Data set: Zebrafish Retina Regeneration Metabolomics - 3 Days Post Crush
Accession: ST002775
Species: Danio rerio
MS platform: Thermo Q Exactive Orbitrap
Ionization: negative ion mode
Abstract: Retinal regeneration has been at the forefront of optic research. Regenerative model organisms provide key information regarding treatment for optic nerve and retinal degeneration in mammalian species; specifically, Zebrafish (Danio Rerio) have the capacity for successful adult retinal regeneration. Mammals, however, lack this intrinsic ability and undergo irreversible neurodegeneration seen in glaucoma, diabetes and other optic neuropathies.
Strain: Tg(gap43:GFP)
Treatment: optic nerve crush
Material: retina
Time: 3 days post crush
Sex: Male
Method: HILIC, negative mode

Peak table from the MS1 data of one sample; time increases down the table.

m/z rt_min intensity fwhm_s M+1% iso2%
136.862 3.90 6.9e5 18 - -
180.859 3.90 1.5e5 17 - -
198.809 3.90 1.3e5 18 - -
195.811 3.90 1.2e5 22 - -
178.858 3.90 9.7e4 18 - -
530.303 3.92 2.6e5 7 - -
295.113 3.92 2.3e5 5 - -
193.813 3.92 1.6e5 10 - -
191.816 3.92 1.3e5 9 - -
177.860 3.92 9.8e4 19 - -
618.299 3.92 8.7e4 7 - -
315.130 3.92 7.7e4 4 - -
202.803 3.92 7.6e4 10 - -
174.861 3.92 7.4e4 20 - -
277.156 3.94 8.1e5 5 14 -
313.133 3.94 2.3e5 5 - -
331.090 3.94 6.9e4 4 - -
316.167 3.97 1.4e5 7 - -
299.986 3.97 8.7e4 14 - -
352.144 3.97 7.6e4 6 - -
140.975 3.99 9.6e5 13 - -
142.972 3.99 8.9e5 15 - -
195.976 3.99 7.4e5 16 - -
87.972 3.99 6.5e5 15 - -
193.979 3.99 5.5e5 15 - -
89.969 3.99 4.1e5 14 - -
197.973 3.99 3.7e5 14 - -
125.945 3.99 2.3e5 14 - -
329.483 3.99 2.2e5 15 - -
301.983 3.99 1.9e5 14 - -
123.948 3.99 1.9e5 14 - -
330.482 3.99 1.8e5 14 - -
136.898 3.99 1.8e5 14 - -
216.056 3.99 1.6e5 4 - -
354.987 3.99 1.5e5 13 - -
355.985 3.99 1.5e5 14 - -
303.980 3.99 1.3e5 14 - -
106.922 3.99 1.3e5 15 - -
263.141 3.99 1.2e5 4 - -
246.983 3.99 1.1e5 14 - -
357.982 3.99 9.2e4 14 - -
135.030 4.01 5.9e5 3 - -
108.919 4.01 1.4e5 15 - -
314.906 4.01 1.3e5 12 - -
409.987 4.01 1.2e5 10 - -
331.481 4.01 1.2e5 13 - -
229.120 4.01 1.1e5 6 - -
327.486 4.01 1.1e5 14 - -
91.966 4.01 7.8e4 14 - -
330.920 4.02 6.8e5 10 15 -
267.065 4.02 6.7e5 6 - -
303.040 4.02 4.8e5 5 - -
364.126 4.02 3.5e5 10 - -
199.038 4.02 3.4e5 6 - -
312.909 4.02 3.3e5 13 - -
199.954 4.02 2.2e5 7 - -
267.063 4.02 1.8e5 10 - -
153.052 4.02 1.6e5 8 - -
166.076 4.02 1.5e5 3 - -
303.038 4.02 1.4e5 7 - -
253.020 4.02 1.3e5 9 - -
267.061 4.02 1.3e5 7 - -
267.088 4.02 1.2e5 7 - -
222.063 4.02 1.1e5 9 - -
449.026 4.02 1.1e5 8 - -
152.886 4.02 1.0e5 13 - -
252.088 4.02 9.8e4 4 - -
302.929 4.02 9.3e4 6 - -
118.899 4.02 9.2e4 21 - -
127.943 4.02 9.2e4 12 - -
292.074 4.02 9.0e4 7 - -
181.049 4.02 7.6e4 6 - -
94.989 4.04 1.1e6 10 - -
168.832 4.04 4.6e5 21 - -
239.906 4.04 3.6e5 9 - -
241.120 4.04 3.3e5 4 - -
243.978 4.04 3.0e5 6 - -
163.064 4.04 2.5e5 4 - -
150.022 4.04 2.3e5 5 - -
253.942 4.04 1.9e5 8 - -
172.830 4.04 1.5e5 23 - -
236.928 4.04 1.4e5 6 - -
223.993 4.04 1.4e5 4 - -
278.939 4.04 1.1e5 12 - -
177.041 4.04 9.6e4 8 - -
201.035 4.04 9.3e4 6 - -
789.437 4.04 8.3e4 7 - -
250.982 4.04 6.8e4 8 - -
212.928 4.04 6.7e4 8 - -
185.022 4.06 1.2e6 6 17 -
258.054 4.06 9.6e5 4 - -
189.013 4.06 8.5e5 5 - -
173.004 4.06 6.7e5 6 - -
254.939 4.06 6.3e5 7 - -
298.071 4.06 5.5e5 24 - -
393.279 4.06 4.7e5 7 20 27
251.946 4.06 3.9e5 7 - -
173.967 4.06 3.8e5 7 - -
108.019 4.06 3.7e5 6 - -
329.153 4.06 3.6e5 9 - -
170.082 4.06 3.3e5 6 - -
107.035 4.06 3.2e5 5 - -
175.001 4.06 2.9e5 5 - -
260.052 4.06 2.8e5 4 - -
126.030 4.06 2.8e5 7 - -
245.975 4.06 2.7e5 5 - -
241.903 4.06 2.6e5 8 - -
162.839 4.06 2.5e5 12 - -
129.018 4.06 2.4e5 5 - -
209.934 4.06 2.4e5 9 - -
75.763 4.06 2.3e5 7 - -
266.090 4.06 2.2e5 5 - -
134.022 4.06 1.7e5 6 - -
249.968 4.06 1.6e5 4 - -
241.012 4.06 1.6e5 6 - -
217.029 4.06 1.5e5 3 - -
188.056 4.06 1.4e5 7 - -
328.169 4.06 1.1e5 6 - -
180.066 4.06 1.0e5 4 - -
415.055 4.06 9.4e4 9 - -
233.935 4.06 9.2e4 6 - -
242.962 4.06 8.9e4 14 - -
332.479 4.06 8.8e4 10 - -
365.247 4.06 8.1e4 5 - -
87.721 4.06 7.9e4 6 - -
131.956 4.06 7.8e4 22 - -
161.842 4.06 7.8e4 9 - -
311.913 4.06 7.5e4 14 - -
304.048 4.08 1.3e6 7 - -
166.834 4.08 1.3e6 21 - -
279.149 4.08 1.2e6 4 - -
164.837 4.08 1.1e6 12 - -
210.932 4.08 1.0e6 9 - -
166.836 4.08 9.7e5 21 - -
70.945 4.08 9.4e5 16 - -
302.067 4.08 6.3e5 5 - -
306.045 4.08 5.3e5 6 15 -
281.146 4.08 4.7e5 4 - -
138.889 4.08 4.6e5 13 - -
197.958 4.08 4.3e5 8 - -
149.034 4.08 3.5e5 6 - -
407.025 4.08 3.4e5 8 - -
182.032 4.08 3.2e5 6 - -
293.071 4.08 3.1e5 8 - -
234.931 4.08 3.1e5 7 - -
169.017 4.08 2.5e5 5 - -
332.917 4.08 2.4e5 12 - -
276.979 4.08 2.2e5 7 - -
160.841 4.08 2.1e5 17 - -
356.984 4.08 2.0e5 5 - -
276.932 4.08 2.0e5 10 - -
300.068 4.08 1.8e5 25 - -
181.050 4.08 1.8e5 24 - -
74.939 4.08 1.7e5 14 - -
356.916 4.08 1.6e5 10 - -
275.037 4.08 1.6e5 8 - -
329.923 4.08 1.5e5 10 - -
382.487 4.08 1.4e5 6 - -
259.023 4.08 1.4e5 12 - -
454.101 4.08 1.4e5 4 - -
331.151 4.08 1.4e5 8 - -
838.008 4.08 1.3e5 12 - -
169.063 4.08 1.3e5 5 - -
347.058 4.08 1.3e5 6 - -
82.971 4.08 1.2e5 8 - -
200.951 4.08 1.2e5 7 - -
175.965 4.08 1.1e5 8 - -
199.970 4.08 1.0e5 13 - -
353.988 4.08 1.0e5 8 - -
464.987 4.08 1.0e5 12 - -
371.048 4.08 1.0e5 8 - -
96.986 4.08 9.4e4 6 - -
255.939 4.08 8.9e4 6 - -
156.030 4.08 8.8e4 5 - -
87.717 4.08 8.7e4 5 - -
411.984 4.08 8.5e4 9 - -
76.262 4.08 8.4e4 6 - -
406.028 4.08 8.4e4 8 - -
130.888 4.08 8.1e4 7 - -
211.931 4.08 7.8e4 8 - -
313.909 4.08 7.7e4 12 - -
87.722 4.08 7.6e4 5 - -
383.485 4.08 7.2e4 13 - -
329.085 4.09 9.5e5 3 - -
72.942 4.09 6.9e5 15 - -
96.987 4.09 4.8e5 14 - -
208.028 4.09 4.7e5 5 - -
144.969 4.09 2.9e5 14 - -
80.974 4.09 2.5e5 10 - -
301.937 4.09 2.2e5 7 - -
248.980 4.09 2.1e5 13 - -
258.922 4.09 1.8e5 8 - -
409.022 4.09 1.2e5 8 - -
250.977 4.09 1.1e5 15 - -
462.991 4.09 1.1e5 14 - -
170.829 4.09 1.1e5 12 - -
410.985 4.09 8.7e4 8 - -
436.489 4.09 8.4e4 12 - -
129.018 4.11 1.3e6 4 - -
218.026 4.11 4.7e5 4 - -
